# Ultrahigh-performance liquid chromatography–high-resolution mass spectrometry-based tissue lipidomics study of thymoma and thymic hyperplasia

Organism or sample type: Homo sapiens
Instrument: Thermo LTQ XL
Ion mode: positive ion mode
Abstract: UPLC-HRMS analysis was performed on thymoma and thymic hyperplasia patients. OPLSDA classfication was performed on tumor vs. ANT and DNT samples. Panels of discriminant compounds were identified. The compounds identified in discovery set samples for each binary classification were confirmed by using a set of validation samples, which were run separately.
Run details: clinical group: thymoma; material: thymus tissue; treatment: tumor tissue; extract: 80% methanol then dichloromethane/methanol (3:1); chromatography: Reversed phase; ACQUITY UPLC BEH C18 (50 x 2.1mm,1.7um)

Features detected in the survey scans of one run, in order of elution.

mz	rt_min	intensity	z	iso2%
1075.875	15.89	5.8e3	-	-
936.819	15.89	5.2e3	1	-
712.643	15.91	4.0e4	-	-
1054.292	15.91	7.3e3	1	101
593.595	15.91	6.5e3	1	-
768.694	15.91	5.3e3	-	-
757.630	15.91	5.1e3	1	-
738.658	15.93	4.5e4	1	-
920.824	15.95	1.5e4	-	-
864.761	15.95	1.1e4	1	-
866.777	15.95	6.2e3	-	-
767.692	15.97	2.9e4	-	-
855.798	15.97	8.1e3	1	-
134.986	15.97	7.4e3	-	-
868.719	15.97	5.1e3	-	-
1033.826	15.98	2.5e4	1	26
272.937	15.98	5.9e3	-	-
816.704	16.02	4.4e4	1	7
921.826	16.02	9.8e3	-	-
870.734	16.02	7.4e3	-	-
896.750	16.02	5.0e3	1	-
790.689	16.04	5.7e4	1	-
844.736	16.04	5.0e4	1	10
1061.822	16.04	2.2e4	1	23
892.793	16.04	1.6e4	1	-
946.839	16.04	1.2e4	1	23
757.751	16.05	1.4e4	1	-
918.751	16.05	5.6e3	1	-
693.720	16.07	2.5e4	1	-
268.299	16.07	1.2e4	-	-
605.631	16.07	1.1e4	1	-
802.808	16.07	7.7e3	1	-
967.815	16.07	7.0e3	1	-
842.721	16.09	3.4e4	1	-
870.752	16.09	3.2e4	1	10
726.657	16.09	1.5e4	1	-
614.621	16.09	1.1e4	1	-
941.800	16.09	8.9e3	-	-
820.725	16.09	8.3e3	-	-
719.735	16.09	6.0e3	1	-
196.768	16.11	7.9e3	-	-
856.857	16.11	7.6e3	1	-
782.710	16.11	5.2e3	-	-
100.974	16.12	2.6e4	-	-
101.085	16.12	1.6e4	-	-
1037.821	16.12	5.5e3	1	-
868.736	16.14	4.1e4	1	-
885.669	16.14	6.6e3	1	-
936.776	16.14	6.0e3	1	-
899.706	16.14	6.0e3	1	-
864.695	16.14	5.2e3	-	-
828.826	16.16	7.6e4	1	11
809.783	16.16	4.3e4	1	17
1023.359	16.16	2.1e4	1	40
102.533	16.16	1.3e4	-	-
621.626	16.16	9.5e3	1	-
196.770	16.16	7.8e3	-	-
1083.827	16.16	6.3e3	1	-
884.887	16.16	5.9e3	1	-
752.674	16.17	4.1e4	1	6
854.841	16.17	2.2e4	1	-
1022.357	16.17	1.9e4	-	-
944.765	16.17	9.7e3	1	-
972.798	16.17	7.8e3	1	-
110.483	16.17	5.7e3	-	-
221.060	16.19	3.1e4	-	-
1128.310	16.19	5.6e3	1	92
778.690	16.21	7.3e4	1	-
856.719	16.21	8.0e3	-	-
808.725	16.21	7.7e3	-	-
806.721	16.23	7.8e4	-	-
804.705	16.24	3.6e4	1	5
857.815	16.24	2.3e4	1	18
325.219	16.24	1.1e4	-	-
922.840	16.24	6.1e3	1	-
832.736	16.26	3.8e4	1	12
884.750	16.26	8.5e3	1	-
830.720	16.26	8.1e3	-	-
116.143	16.28	5.8e4	1	-
883.830	16.28	1.0e4	1	-
902.872	16.28	5.8e3	1	-
324.216	16.30	7.4e4	-	-
768.706	16.30	6.5e4	-	-
920.768	16.30	6.4e4	1	8
740.674	16.30	6.1e4	1	10
145.169	16.30	5.8e4	-	-
948.798	16.30	4.7e4	1	29
770.711	16.31	6.1e3	-	-
771.645	16.33	5.2e3	1	-
823.675	16.35	6.1e3	1	-
759.768	16.37	3.4e4	1	11
849.692	16.37	9.6e3	1	-
804.825	16.38	1.1e4	1	-
797.659	16.38	6.9e3	1	-
1068.345	16.40	4.3e4	1	81
886.904	16.40	1.0e4	1	-
1039.837	16.40	6.0e3	1	-
952.829	16.42	8.5e3	1	-
807.764	16.42	5.5e3	1	-
102.757	16.43	6.0e4	-	-
102.869	16.43	3.6e4	-	-
901.722	16.43	2.6e4	1	19
1096.377	16.43	9.3e3	1	99
273.493	16.43	6.8e3	-	-
875.706	16.45	2.0e4	1	17
917.696	16.45	1.2e4	1	-
898.825	16.45	5.8e3	-	-
920.767	16.47	7.2e4	1	-
856.857	16.47	6.9e4	1	25
946.782	16.47	3.8e4	1	-
974.813	16.47	1.3e4	1	-
837.813	16.47	9.9e3	1	-
891.679	16.47	7.5e3	1	-
187.126	16.47	5.2e3	-	-
754.690	16.48	4.3e4	1	12
196.765	16.48	9.6e3	-	-
884.887	16.48	7.5e3	1	-
820.718	16.48	7.3e3	-	-
198.660	16.48	6.8e3	-	-
912.918	16.50	7.8e3	-	-
785.660	16.53	5.8e3	-	-
886.783	16.55	3.8e4	1	11
884.767	16.55	2.4e4	1	-
912.798	16.55	1.6e4	-	-
799.798	16.55	9.4e3	1	-
811.676	16.55	6.0e3	1	-
948.799	16.57	7.2e4	1	-
858.752	16.57	4.8e4	1	-
976.829	16.57	3.3e4	1	25
885.846	16.57	2.1e4	1	-
105.648	16.59	1.2e4	-	-
927.737	16.59	6.5e3	1	-
925.779	16.59	5.1e3	-	-
860.768	16.60	5.8e4	1	-
102.533	16.60	2.3e4	-	-
102.645	16.60	1.3e4	-	-
1142.364	16.62	2.1e4	1	91
171.185	16.62	6.3e3	-	-
1171.402	16.62	6.2e3	-	-
824.757	16.64	1.7e4	-	-
825.691	16.64	1.1e4	-	-
799.676	16.64	5.5e3	1	-
851.707	16.65	1.5e4	1	-
752.746	16.65	5.1e3	-	-
847.787	16.67	7.9e3	-	-
867.682	16.67	6.3e3	1	-
198.665	16.69	7.1e3	-	-
950.792	16.69	5.7e3	-	-
318.299	16.69	5.1e3	-	-
924.773	16.69	5.1e3	-	-
196.770	16.70	1.6e4	-	-
794.640	16.70	7.3e3	-	-
173.201	16.70	5.3e3	-	-
432.236	16.70	5.1e3	-	-
103.093	16.72	5.4e4	-	-
899.760	16.72	3.1e4	1	37
873.735	16.72	3.1e4	1	-
796.723	16.72	2.6e4	-	-
100.313	16.72	2.0e4	-	-
283.741	16.72	1.7e4	-	-
218.195	16.72	1.6e4	2	-
846.787	16.72	1.4e4	-	-
855.741	16.72	1.3e4	1	-
198.660	16.72	1.2e4	-	-
901.839	16.72	1.0e4	-	-
224.699	16.72	9.5e3	-	-
955.846	16.72	9.2e3	1	-
218.446	16.72	8.3e3	-	-
198.655	16.72	6.4e3	-	-
312.016	16.72	6.1e3	-	-
916.791	16.72	5.9e3	-	-
224.950	16.72	5.9e3	2	-
787.799	16.73	3.0e4	1	15
196.767	16.73	2.1e4	-	-
893.695	16.73	2.1e4	1	18
873.823	16.73	2.0e4	-	-
919.710	16.73	1.8e4	1	-
902.829	16.73	1.2e4	-	-
198.662	16.73	9.3e3	-	-
939.806	16.73	8.1e3	1	-
225.202	16.73	6.7e3	-	-
941.831	16.73	5.7e3	-	-
794.612	16.73	5.6e3	-	-
881.755	16.73	5.4e3	-	-
877.722	16.75	6.6e4	1	19
872.727	16.75	3.4e4	-	-
903.736	16.75	3.3e4	1	18
898.829	16.75	2.7e4	1	78
898.754	16.75	2.6e4	1	70
886.903	16.75	1.1e4	1	-
846.724	16.75	7.7e3	-	-
832.858	16.75	6.2e3	1	-
965.653	16.75	5.9e3	-	-
294.981	16.75	5.5e3	-	-
839.831	16.76	2.6e4	1	16
898.734	16.76	1.8e4	1	-
872.856	16.76	1.7e4	-	-
914.934	16.76	9.9e3	1	-
898.875	16.76	8.6e3	-	-
884.887	16.76	7.7e3	1	-
820.775	16.76	7.5e3	-	-
118.122	16.76	6.2e3	-	-
826.694	16.78	5.1e3	-	-
940.828	16.83	7.1e3	-	-
978.845	16.85	4.9e4	1	23
914.814	16.86	5.2e4	1	17
102.757	16.86	3.5e4	-	-
102.869	16.86	2.1e4	-	-
105.872	16.86	1.1e4	-	-
912.797	16.86	1.1e4	-	-
913.802	16.86	1.0e4	-	-
929.752	16.86	9.8e3	1	-
813.692	16.86	8.0e3	1	-
143.154	16.86	5.1e3	-	-
839.705	16.88	7.2e3	1	-
324.216	16.90	6.9e4	-	-
852.798	16.90	8.6e3	-	-
273.493	16.90	6.6e3	-	-
100.202	16.91	2.0e4	-	-
666.616	16.93	4.9e3	-	-
834.777	16.95	6.7e3	-	-
926.788	16.95	6.6e3	-	-
103.316	16.98	4.3e4	-	-
848.799	16.98	3.6e4	1	-
848.736	16.98	3.1e4	1	27
902.776	16.98	2.9e4	-	-
196.763	16.98	2.0e4	-	-
957.864	16.98	1.1e4	-	-
875.055	16.98	1.0e4	-	-
942.844	16.98	5.6e3	-	-
103.205	16.99	8.0e4	-	-
905.752	16.99	4.0e4	1	-
218.699	16.99	2.9e4	2	-
100.537	16.99	2.6e4	-	-
875.856	16.99	2.4e4	1	-
273.493	16.99	2.1e4	-	-
874.571	16.99	1.8e4	3	-
875.674	16.99	1.8e4	1	-
198.665	16.99	1.7e4	-	-
875.910	16.99	1.6e4	-	-
218.950	16.99	1.6e4	-	-
921.726	16.99	1.5e4	1	-
849.729	16.99	1.4e4	-	-
875.657	16.99	1.4e4	-	-
225.203	16.99	1.2e4	-	-
827.706	16.99	8.6e3	-	-
874.452	16.99	8.6e3	2	-
225.706	16.99	8.2e3	-	-
218.824	16.99	8.1e3	-	-
225.453	16.99	7.8e3	-	-
874.500	16.99	7.7e3	2	-
875.962	16.99	7.5e3	-	-
901.699	16.99	7.4e3	-	-
212.195	16.99	7.3e3	-	-
228.149	16.99	6.1e3	-	-
384.934	16.99	5.0e3	-	-
879.737	17.01	7.7e4	1	21
196.765	17.01	3.1e4	-	-
875.880	17.01	2.0e4	-	-
198.659	17.01	1.6e4	-	-
854.727	17.01	1.4e4	-	-
901.714	17.01	1.3e4	1	-
874.533	17.01	1.2e4	-	-
965.625	17.01	1.0e4	-	-
618.002	17.01	1.0e4	-	-
198.656	17.01	9.6e3	-	-
874.519	17.01	8.9e3	-	-
196.845	17.01	7.5e3	-	-
857.755	17.01	7.4e3	1	-
877.767	17.01	7.3e3	-	-
918.809	17.01	6.7e3	1	-
843.853	17.01	6.6e3	-	-
901.687	17.01	6.5e3	-	-
221.915	17.01	6.0e3	-	-
870.702	17.01	5.7e3	-	-
198.668	17.01	5.4e3	-	-
487.038	17.01	5.0e3	-	-
190.743	17.01	4.9e3	-	-
895.711	17.02	3.4e4	1	24
283.741	17.02	2.4e4	-	-
956.857	17.02	1.7e4	-	-
958.876	17.02	1.5e4	1	-
903.781	17.02	1.4e4	-	-
198.662	17.02	1.3e4	-	-
429.169	17.02	1.3e4	-	-
794.631	17.02	1.2e4	-	-
932.839	17.02	9.1e3	-	-
874.481	17.02	8.8e3	2	-
900.941	17.02	8.5e3	-	-
241.408	17.02	7.2e3	-	-
601.464	17.02	6.3e3	-	-
823.783	17.02	6.2e3	-	-
836.802	17.02	6.2e3	-	-
194.060	17.02	6.0e3	-	-
315.309	17.02	5.8e3	-	-
874.843	17.04	3.5e4	-	-
907.758	17.04	9.4e3	-	-
867.861	17.04	6.9e3	-	-
815.828	17.04	6.2e3	-	-
196.685	17.04	5.5e3	-	-
841.847	17.05	4.2e4	1	-
853.723	17.05	2.3e4	-	-
869.698	17.05	8.0e3	-	-
887.906	17.05	5.6e3	-	-
828.712	17.05	5.1e3	-	-
601.476	17.05	5.1e3	-	-
236.112	17.07	6.2e3	-	-
978.844	17.08	8.8e3	-	-
102.981	17.10	2.3e4	-	-
931.768	17.10	7.5e3	-	-
980.860	17.12	2.8e4	1	25
914.813	17.12	2.2e4	1	-
942.844	17.12	1.1e4	1	-
352.247	17.12	5.1e3	-	-
867.738	17.13	6.3e3	1	-
814.810	17.15	1.4e4	1	-
841.724	17.15	6.4e3	1	-
171.185	17.15	6.2e3	-	-
324.216	17.17	7.3e4	-	-
880.832	17.17	9.2e3	-	-
845.697	17.17	7.3e3	1	-
829.723	17.18	2.3e4	1	-
526.291	17.23	3.8e4	1	-
852.824	17.23	1.1e4	-	-
748.526	17.23	9.0e3	1	-
103.316	17.23	7.5e3	-	-
1152.925	17.25	2.1e4	1	31
103.205	17.25	1.9e4	-	-
908.770	17.25	1.8e4	1	-
100.761	17.25	1.7e4	-	-
544.338	17.25	1.1e4	-	-
877.741	17.25	9.9e3	-	-
103.429	17.26	7.4e4	-	-
881.753	17.26	5.9e4	1	22
196.766	17.26	2.3e4	-	-
219.203	17.26	1.8e4	-	-
897.728	17.26	1.7e4	1	-
877.065	17.26	1.1e4	-	-
198.650	17.26	1.0e4	-	-
225.707	17.26	9.5e3	-	-
529.309	17.26	6.7e3	-	-
226.210	17.26	6.2e3	-	-
920.823	17.26	5.9e3	-	-
225.957	17.26	5.8e3	-	-
103.540	17.28	4.0e4	-	-
903.848	17.28	2.6e4	-	-
273.493	17.28	1.4e4	-	-
198.655	17.28	1.2e4	-	-
219.454	17.28	1.0e4	-	-
877.884	17.28	1.0e4	-	-
172.133	17.28	8.2e3	-	-
212.699	17.28	6.8e3	-	-
877.987	17.28	5.9e3	-	-
956.860	17.29	4.7e4	1	-
907.768	17.29	3.0e4	-	-
876.743	17.29	2.8e4	-	-
876.896	17.29	1.8e4	-	-
881.822	17.29	1.5e4	-	-
198.658	17.29	1.4e4	-	-
923.741	17.29	1.3e4	1	-
903.874	17.29	1.0e4	-	-
902.916	17.29	8.8e3	-	-
198.664	17.29	6.2e3	-	-
965.603	17.29	5.9e3	-	-
904.929	17.29	5.2e3	-	-
577.480	17.29	4.9e3	-	-
750.541	17.31	4.1e4	1	-
528.306	17.31	2.5e4	-	-
196.769	17.31	2.3e4	-	-
855.739	17.31	2.1e4	1	-
902.709	17.31	8.8e3	-	-
869.878	17.31	7.2e3	-	-
930.797	17.31	6.5e3	-	-
872.717	17.31	6.1e3	-	-
858.788	17.33	1.0e4	1	-
572.254	17.34	6.5e3	-	-
860.767	17.34	5.5e3	-	-
955.847	17.37	1.9e4	-	-
982.876	17.37	9.3e3	1	-
116.143	17.39	6.5e4	-	-
478.290	17.39	8.4e3	1	-
834.788	17.39	6.0e3	-	-
860.803	17.39	5.1e3	-	-
918.845	17.41	6.7e4	1	18
916.828	17.41	2.8e4	-	-
944.859	17.41	1.4e4	1	-
842.841	17.42	6.2e3	1	-
857.754	17.46	2.4e4	1	21
121.120	17.46	8.4e3	-	-
873.727	17.46	7.6e3	1	-
880.865	17.46	5.7e3	-	-
880.793	17.46	5.0e3	-	-
530.322	17.49	5.4e4	1	-
526.290	17.49	1.5e4	1	-
198.656	17.49	5.7e3	-	-
776.557	17.49	5.6e3	1	-
958.876	17.51	7.5e4	1	17
103.429	17.51	1.6e4	-	-
905.866	17.51	6.1e3	-	-
100.762	17.54	5.6e4	-	-
